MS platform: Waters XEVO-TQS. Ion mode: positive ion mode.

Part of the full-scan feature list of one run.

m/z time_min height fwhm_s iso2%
361.578 1.58 6.6e6 44 -
333.795 1.58 6.3e6 25 -
202.942 1.58 6.3e6 44 -
172.852 1.58 6.1e6 35 -
157.103 1.58 6.0e6 54 -
333.987 1.58 5.5e6 25 -
334.115 1.58 5.4e6 28 -
123.875 1.58 5.4e6 35 -
333.859 1.58 5.2e6 32 -
333.923 1.58 5.2e6 19 -
124.067 1.58 5.0e6 35 -
331.939 1.63 8.2e7 38 -
333.411 1.63 2.8e7 28 -
333.283 1.63 2.7e7 32 -
332.707 1.63 2.4e7 38 -
333.347 1.63 2.4e7 44 -
332.899 1.63 2.3e7 35 -
332.771 1.63 2.3e7 28 -
304.156 1.63 2.3e7 35 -
304.220 1.63 2.2e7 41 -
333.539 1.63 2.2e7 32 -
304.028 1.63 2.1e7 41 -
303.964 1.63 2.0e7 38 -
304.476 1.63 2.0e7 35 -
303.900 1.63 1.9e7 35 -
333.603 1.63 1.7e7 28 -
303.836 1.63 1.4e7 35 -
58.954 1.63 1.3e7 51 -
175.029 1.63 1.0e7 51 -
174.965 1.63 1.0e7 47 -
333.667 1.63 1.0e7 35 -
174.837 1.63 8.9e6 47 -
305.180 1.63 8.6e6 28 -
305.116 1.63 8.6e6 32 -
304.988 1.63 8.6e6 32 -
305.308 1.63 8.6e6 32 -
306.716 1.63 8.1e6 47 -
304.796 1.63 7.8e6 32 -
305.436 1.63 7.6e6 35 -
304.860 1.63 7.4e6 32 -
